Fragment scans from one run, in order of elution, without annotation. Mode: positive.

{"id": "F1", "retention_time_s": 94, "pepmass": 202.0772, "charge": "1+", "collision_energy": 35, "peak_mz": [59.4875, 68.4775, 103.1049, 110.7741, 173.4598, 202.0769], "intensity": [3, 3, 3, 3, 23, 100]}

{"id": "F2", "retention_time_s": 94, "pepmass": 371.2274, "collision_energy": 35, "peak_mz": [73.1036, 176.0189, 220.2811, 268.2618, 274.9722, 313.7300], "intensity": [83, 81, 74, 84, 100, 79]}

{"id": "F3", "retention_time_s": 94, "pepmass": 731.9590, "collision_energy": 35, "peak_mz": [87.0442, 89.0599, 121.1131, 133.0864, 177.1127, 221.1392, 453.8330, 562.7985, 599.7047, 661.0676], "intensity": [28, 86, 27, 100, 47, 27, 23, 26, 25, 28]}

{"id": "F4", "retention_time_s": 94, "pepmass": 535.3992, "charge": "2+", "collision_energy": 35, "peak_mz": [173.4551, 173.4650, 177.1113, 221.1377, 299.0607, 340.9583, 412.9991, 471.7930, 527.3907, 583.6646], "intensity": [100, 90, 29, 32, 50, 25, 24, 42, 25, 24]}

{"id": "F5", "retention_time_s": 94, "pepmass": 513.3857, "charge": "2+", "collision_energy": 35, "peak_mz": [133.0854, 147.3472, 147.3569, 147.3672, 147.3760, 167.1209, 173.4589, 188.6235, 887.5948, 896.0077], "intensity": [95, 61, 78, 48, 44, 41, 100, 43, 47, 47]}

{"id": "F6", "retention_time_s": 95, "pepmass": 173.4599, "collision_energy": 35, "peak_mz": [54.3920, 54.3935, 77.7573, 79.1437, 89.6622, 93.4751, 97.7583, 122.9833, 154.8653, 173.4597], "intensity": [10, 10, 10, 10, 9, 9, 12, 10, 12, 100]}

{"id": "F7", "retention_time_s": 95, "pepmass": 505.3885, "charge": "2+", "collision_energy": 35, "peak_mz": [133.0853, 173.4581, 177.1114, 221.1374, 284.1802, 362.2224, 454.9415, 890.5659, 909.9862, 945.0859], "intensity": [58, 100, 36, 21, 13, 19, 13, 16, 14, 12]}

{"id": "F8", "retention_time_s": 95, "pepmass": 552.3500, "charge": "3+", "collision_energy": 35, "peak_mz": [173.4545, 173.4639, 199.1250, 260.9484, 393.9165, 535.4543, 536.4583, 782.8308, 955.2250, 1063.0304], "intensity": [57, 100, 25, 20, 21, 71, 28, 22, 20, 21]}

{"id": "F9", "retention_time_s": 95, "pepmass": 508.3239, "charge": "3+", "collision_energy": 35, "peak_mz": [133.0853, 173.4566, 173.4660, 177.1107, 348.7439, 410.5052, 491.2919, 491.4296, 492.4326, 850.1821], "intensity": [26, 100, 32, 11, 10, 10, 12, 41, 17, 11]}

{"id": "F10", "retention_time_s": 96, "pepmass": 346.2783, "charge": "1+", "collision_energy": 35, "peak_mz": [75.0257, 86.9279, 93.0362, 106.1246, 117.0725, 196.8464, 242.2290, 304.2293, 325.2762], "intensity": [67, 14, 93, 16, 34, 17, 22, 100, 17]}

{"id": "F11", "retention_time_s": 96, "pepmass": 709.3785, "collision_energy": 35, "peak_mz": [327.0796, 383.1435, 384.1467, 439.2059, 440.2094, 495.2689, 496.2723, 552.3347, 608.3979, 664.4608], "intensity": [14, 27, 23, 30, 39, 31, 59, 32, 46, 100]}

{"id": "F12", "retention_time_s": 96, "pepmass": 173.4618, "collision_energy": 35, "peak_mz": [55.4152, 61.2711, 74.5153, 86.5405, 108.2733, 133.8212, 144.0844, 173.4612], "intensity": [7, 7, 7, 7, 7, 7, 10, 100]}

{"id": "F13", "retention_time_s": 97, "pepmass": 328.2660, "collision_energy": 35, "peak_mz": [89.0591, 90.1004, 93.0360, 98.9836, 102.9778, 115.9033, 117.0723, 209.8070, 212.2272, 250.7388], "intensity": [26, 22, 47, 100, 25, 23, 52, 23, 22, 22]}

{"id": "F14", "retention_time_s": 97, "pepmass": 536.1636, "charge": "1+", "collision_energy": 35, "peak_mz": [91.0569, 149.0443, 167.0548, 281.0501, 283.0294, 299.0605, 344.9756, 359.0276, 415.0358, 503.1062], "intensity": [11, 17, 20, 17, 9, 100, 23, 10, 22, 19]}

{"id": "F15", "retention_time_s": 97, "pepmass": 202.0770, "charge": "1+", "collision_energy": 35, "peak_mz": [53.9791, 93.1008, 111.0823, 112.0825, 127.1355, 194.9827, 202.0769], "intensity": [3, 3, 3, 3, 3, 3, 100]}

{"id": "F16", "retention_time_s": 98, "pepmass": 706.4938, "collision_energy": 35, "peak_mz": [163.9908, 327.0807, 383.1432, 439.2059, 447.4742, 495.2687, 551.3308, 607.3409, 607.3935, 663.4575], "intensity": [9, 19, 42, 50, 9, 90, 42, 11, 40, 100]}

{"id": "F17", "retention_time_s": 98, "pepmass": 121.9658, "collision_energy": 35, "peak_mz": [62.0848, 80.0492, 93.0568, 95.1257, 95.1292, 102.9779, 113.1410], "intensity": [58, 100, 75, 65, 58, 57, 51]}

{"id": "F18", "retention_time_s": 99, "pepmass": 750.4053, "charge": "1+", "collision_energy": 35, "peak_mz": [471.1504, 487.1818, 653.3169, 693.3477, 709.3790, 734.3739, 750.4053], "intensity": [3, 2, 3, 16, 100, 3, 21]}

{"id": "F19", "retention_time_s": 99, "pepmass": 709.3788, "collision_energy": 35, "peak_mz": [383.1435, 384.1467, 439.2059, 440.2093, 495.2687, 496.2722, 551.3312, 552.3345, 608.3977, 664.4604], "intensity": [21, 21, 23, 35, 39, 80, 15, 47, 57, 100]}

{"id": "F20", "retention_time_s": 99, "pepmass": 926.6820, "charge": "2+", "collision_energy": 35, "peak_mz": [173.4550, 173.4647, 175.1317, 233.1736, 313.6535, 685.4360, 714.0587, 769.2402, 1003.0844, 1566.9550], "intensity": [95, 100, 14, 15, 13, 14, 14, 13, 12, 15]}

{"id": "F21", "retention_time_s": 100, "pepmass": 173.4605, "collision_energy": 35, "peak_mz": [60.9635, 77.8853, 104.1080, 158.1314], "intensity": [90, 100, 91, 90]}

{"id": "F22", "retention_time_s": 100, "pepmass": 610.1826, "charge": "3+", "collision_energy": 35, "peak_mz": [239.0941, 285.0086, 285.2776, 299.0606, 343.3200, 355.0691, 373.0802, 418.9944, 593.4965, 610.1815], "intensity": [27, 23, 12, 25, 14, 100, 9, 15, 18, 49]}

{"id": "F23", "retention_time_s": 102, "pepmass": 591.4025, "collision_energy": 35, "peak_mz": [89.0594, 107.1403, 278.7508, 319.9097, 320.6862, 342.6564, 488.0952, 556.2170, 575.8432, 587.3088], "intensity": [97, 85, 88, 100, 88, 84, 95, 99, 90, 92]}

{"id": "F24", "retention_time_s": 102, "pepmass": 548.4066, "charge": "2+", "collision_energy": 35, "peak_mz": [131.0696, 133.0853, 173.4574, 177.1116, 210.1851, 211.1876, 219.1216, 975.7167, 992.7413, 1078.7756], "intensity": [14, 85, 100, 34, 15, 21, 17, 23, 78, 18]}

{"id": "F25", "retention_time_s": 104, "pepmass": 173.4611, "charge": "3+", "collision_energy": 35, "peak_mz": [91.0538, 105.0692, 117.0692, 119.0848, 131.0851, 145.1005, 147.3520, 147.3629, 147.3711, 173.4608], "intensity": [17, 15, 17, 15, 100, 34, 23, 15, 14, 26]}

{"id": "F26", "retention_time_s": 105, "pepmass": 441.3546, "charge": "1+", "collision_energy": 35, "peak_mz": [82.0135, 112.0512, 138.1085, 311.8554], "intensity": [75, 85, 89, 100]}

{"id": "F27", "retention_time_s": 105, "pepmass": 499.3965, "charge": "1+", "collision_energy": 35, "peak_mz": [77.8871, 81.3386, 93.5871, 127.5689, 173.4557, 173.4652, 177.3506, 181.2779, 232.0787, 422.5964], "intensity": [9, 9, 10, 9, 100, 60, 9, 9, 10, 9]}

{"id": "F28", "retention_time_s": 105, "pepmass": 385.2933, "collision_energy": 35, "peak_mz": [104.1371, 197.0848, 296.2935, 324.3250, 347.4073, 385.2922], "intensity": [4, 4, 6, 7, 5, 100]}

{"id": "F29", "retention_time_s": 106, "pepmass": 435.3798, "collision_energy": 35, "peak_mz": [69.0695, 69.0771, 89.0593, 121.0652, 219.9688, 297.7599, 315.9677, 407.1668], "intensity": [48, 53, 100, 54, 63, 53, 53, 59]}

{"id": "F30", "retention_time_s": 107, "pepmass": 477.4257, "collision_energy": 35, "peak_mz": [89.0593, 110.9314, 231.0178, 361.1070, 414.9502, 419.2481], "intensity": [100, 35, 34, 36, 39, 39]}

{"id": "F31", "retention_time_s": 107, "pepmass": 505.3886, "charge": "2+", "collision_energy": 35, "peak_mz": [133.0854, 177.1116, 199.1247, 221.1379, 362.2223, 362.7241, 503.3070, 547.3326, 591.3584, 635.3853], "intensity": [100, 52, 20, 27, 43, 13, 17, 15, 18, 12]}

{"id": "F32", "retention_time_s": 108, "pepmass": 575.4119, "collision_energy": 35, "peak_mz": [111.1430, 133.0579, 153.0169, 233.1748, 239.1205, 264.0801, 270.0564, 357.9586, 479.2981, 575.4116], "intensity": [3, 3, 3, 3, 2, 3, 3, 2, 6, 100]}

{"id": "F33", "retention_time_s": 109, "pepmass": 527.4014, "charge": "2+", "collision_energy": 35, "peak_mz": [133.0853, 173.4642, 177.1114, 199.1246, 221.1375, 384.2350, 510.4070, 518.8882, 635.3835, 696.4366], "intensity": [100, 17, 50, 20, 27, 29, 17, 15, 15, 15]}

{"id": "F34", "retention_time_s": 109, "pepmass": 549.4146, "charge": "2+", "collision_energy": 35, "peak_mz": [117.0905, 133.0853, 177.1115, 199.1246, 221.1377, 243.1508, 265.1638, 341.3411, 406.2482, 652.4109], "intensity": [10, 100, 50, 19, 31, 12, 11, 11, 22, 11]}

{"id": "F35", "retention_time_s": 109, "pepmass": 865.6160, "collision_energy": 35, "peak_mz": [105.0693, 125.1513, 130.1270, 133.0852, 174.0563, 210.1593, 295.7267, 377.1534, 413.1238, 865.6184], "intensity": [2, 1, 1, 2, 1, 1, 1, 2, 1, 100]}

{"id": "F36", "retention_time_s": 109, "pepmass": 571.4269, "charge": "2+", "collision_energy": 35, "peak_mz": [133.0853, 177.1114, 199.1247, 221.1375, 265.1638, 428.2610, 428.7632, 436.7735, 554.4325, 562.9140], "intensity": [100, 53, 14, 30, 12, 18, 14, 12, 15, 15]}

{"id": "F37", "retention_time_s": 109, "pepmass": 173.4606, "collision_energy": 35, "peak_mz": [54.6397, 57.0696, 59.0489, 75.2306, 83.5864, 84.7202, 101.5600, 120.9318, 142.7397, 173.4606], "intensity": [15, 33, 100, 13, 11, 11, 11, 12, 12, 83]}

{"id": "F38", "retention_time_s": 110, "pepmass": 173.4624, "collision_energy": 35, "peak_mz": [57.0696, 59.0488, 68.0112, 98.1130], "intensity": [41, 100, 16, 14]}

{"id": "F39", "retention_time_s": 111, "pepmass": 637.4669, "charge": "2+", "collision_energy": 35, "peak_mz": [117.0905, 133.0853, 173.4636, 177.1115, 199.1248, 221.1375, 341.3405, 628.9540, 629.4537, 872.5352], "intensity": [15, 100, 14, 47, 8, 22, 11, 14, 12, 9]}

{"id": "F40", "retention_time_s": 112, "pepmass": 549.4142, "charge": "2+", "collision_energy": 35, "peak_mz": [105.0693, 133.0854, 134.0885, 147.3524, 173.4549, 173.4637, 177.1114, 178.1147, 221.1370, 407.2502], "intensity": [25, 100, 30, 16, 18, 16, 38, 21, 24, 15]}

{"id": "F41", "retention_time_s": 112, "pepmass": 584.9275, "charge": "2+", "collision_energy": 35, "peak_mz": [133.0853, 147.3593, 173.4573, 177.1113, 241.2154, 371.2272, 567.4028, 567.4464, 613.0187, 693.0010], "intensity": [100, 22, 13, 25, 47, 52, 24, 34, 13, 13]}

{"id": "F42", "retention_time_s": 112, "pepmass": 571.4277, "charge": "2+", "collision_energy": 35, "peak_mz": [133.0853, 173.4522, 173.4628, 177.1115, 221.1376, 341.3412, 428.2611, 562.9136, 784.4873, 992.7374], "intensity": [100, 13, 42, 48, 13, 12, 20, 19, 9, 11]}

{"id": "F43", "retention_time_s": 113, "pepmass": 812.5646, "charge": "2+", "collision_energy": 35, "peak_mz": [142.8172, 171.8559, 173.4627, 205.5601, 279.5472, 341.0955, 355.5698, 646.6375, 812.5601, 834.4423], "intensity": [18, 19, 100, 22, 22, 22, 28, 26, 98, 29]}

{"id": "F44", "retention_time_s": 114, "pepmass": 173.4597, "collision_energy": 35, "peak_mz": [54.0203, 65.4880, 73.2526, 100.5726, 131.9322, 141.0052, 173.4584], "intensity": [17, 15, 14, 15, 17, 17, 100]}

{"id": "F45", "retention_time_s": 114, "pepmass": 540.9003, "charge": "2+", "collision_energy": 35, "peak_mz": [133.0853, 173.4633, 177.1113, 221.1378, 299.8350, 327.2007, 372.2240, 384.2359, 625.6854, 679.4055], "intensity": [100, 34, 43, 20, 15, 32, 16, 15, 15, 21]}

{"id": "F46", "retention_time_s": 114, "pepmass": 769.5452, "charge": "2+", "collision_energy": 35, "peak_mz": [133.0853, 173.4612, 177.1114, 199.1241, 221.1376, 341.3409, 385.3675, 761.5327, 769.5448, 1301.9327], "intensity": [100, 16, 50, 11, 28, 16, 10, 13, 29, 10]}

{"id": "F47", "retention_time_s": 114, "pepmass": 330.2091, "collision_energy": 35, "peak_mz": [67.0539, 81.0695, 83.0850, 91.0537, 95.0851, 98.9837, 109.1010, 125.0958, 277.2154, 295.2247], "intensity": [76, 50, 45, 37, 56, 85, 38, 34, 100, 39]}

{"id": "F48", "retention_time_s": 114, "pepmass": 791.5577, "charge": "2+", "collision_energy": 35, "peak_mz": [133.0853, 173.4585, 177.1114, 221.1374, 229.6506, 243.1503, 341.3403, 385.3672, 783.5460, 784.0475], "intensity": [100, 35, 46, 25, 10, 10, 16, 14, 15, 17]}

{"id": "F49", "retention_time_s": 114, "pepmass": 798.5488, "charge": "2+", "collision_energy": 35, "peak_mz": [173.4601, 222.4883, 303.7557, 339.2889, 410.6108, 483.1974, 536.7131, 619.3256, 798.5475, 1035.5128], "intensity": [100, 18, 18, 22, 18, 19, 18, 20, 54, 26]}

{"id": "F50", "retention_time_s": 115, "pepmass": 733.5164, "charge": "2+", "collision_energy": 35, "peak_mz": [133.0853, 173.4594, 177.1113, 221.1375, 313.3093, 725.0037, 725.5046, 733.5195, 1140.8142, 1229.8666], "intensity": [100, 23, 47, 25, 11, 16, 17, 16, 11, 12]}

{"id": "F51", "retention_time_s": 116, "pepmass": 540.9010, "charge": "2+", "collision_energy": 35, "peak_mz": [133.0853, 147.3553, 147.3647, 147.3759, 173.4594, 177.1113, 199.1246, 226.1347, 977.5036, 1036.7758], "intensity": [100, 21, 14, 14, 26, 49, 21, 18, 14, 15]}

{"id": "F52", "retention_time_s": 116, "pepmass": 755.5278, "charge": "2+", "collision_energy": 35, "peak_mz": [133.0853, 173.4609, 177.1112, 221.1378, 292.4482, 357.3356, 397.3646, 732.1121, 755.5284, 1030.4832], "intensity": [63, 100, 17, 18, 9, 11, 10, 10, 18, 11]}

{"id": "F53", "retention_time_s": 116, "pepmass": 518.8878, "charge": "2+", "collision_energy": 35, "peak_mz": [133.0852, 173.4597, 177.1114, 178.1149, 199.1232, 221.1375, 262.3239, 283.1740, 503.3050, 883.0547], "intensity": [100, 69, 40, 8, 12, 15, 8, 11, 44, 8]}

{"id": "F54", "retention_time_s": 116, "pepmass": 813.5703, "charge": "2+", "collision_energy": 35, "peak_mz": [173.4563, 173.4657, 177.1115, 219.0175, 221.1374, 346.9704, 574.9883, 813.5702, 968.0463, 1511.4746], "intensity": [100, 38, 34, 15, 20, 15, 17, 31, 17, 21]}

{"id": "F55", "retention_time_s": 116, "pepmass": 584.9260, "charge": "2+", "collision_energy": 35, "peak_mz": [116.0522, 133.0852, 156.1375, 172.1147, 173.4602, 177.1112, 221.1374, 337.1361, 371.2271, 440.1579], "intensity": [27, 88, 20, 100, 55, 58, 36, 38, 12, 13]}

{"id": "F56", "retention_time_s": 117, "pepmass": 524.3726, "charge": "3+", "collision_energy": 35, "peak_mz": [133.0853, 173.4601, 177.1113, 199.1241, 221.1374, 242.5931, 284.9850, 309.1904, 769.8621, 1512.3613], "intensity": [83, 100, 43, 13, 26, 12, 10, 12, 12, 12]}

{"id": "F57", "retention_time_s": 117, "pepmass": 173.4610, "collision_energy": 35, "peak_mz": [77.8053, 84.3389, 90.3397, 91.7226, 94.7649, 103.5503, 139.1801, 143.0336, 173.4583], "intensity": [12, 11, 10, 11, 11, 11, 12, 11, 100]}

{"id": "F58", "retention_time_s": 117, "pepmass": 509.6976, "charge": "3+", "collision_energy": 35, "peak_mz": [133.0853, 153.6204, 173.4578, 173.4666, 177.1118, 208.8714, 211.8230, 221.1371, 381.0671, 713.4836], "intensity": [22, 7, 100, 26, 11, 8, 9, 9, 9, 9]}

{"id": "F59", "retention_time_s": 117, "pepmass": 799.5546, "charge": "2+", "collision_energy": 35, "peak_mz": [133.0852, 173.4537, 173.4634, 177.1114, 221.1375, 283.1738, 313.3091, 357.3357, 791.5413, 799.5539], "intensity": [100, 15, 41, 53, 29, 10, 19, 14, 16, 32]}

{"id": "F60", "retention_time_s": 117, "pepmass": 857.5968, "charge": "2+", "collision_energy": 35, "peak_mz": [173.4564, 173.4657, 177.1113, 199.1246, 221.1374, 341.3405, 385.3645, 849.5842, 859.0991, 1611.8776], "intensity": [100, 42, 66, 18, 59, 26, 19, 25, 21, 18]}

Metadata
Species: Homo sapiens
MS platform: Obitrap ID-X Tribrid
Clinical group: deceased body donor
Material: tibial bone
Time: 2-10 days (fresh, pre-placement)
Method: HILIC, positive ESI, metabolomics
Decomposition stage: Fresh
Project: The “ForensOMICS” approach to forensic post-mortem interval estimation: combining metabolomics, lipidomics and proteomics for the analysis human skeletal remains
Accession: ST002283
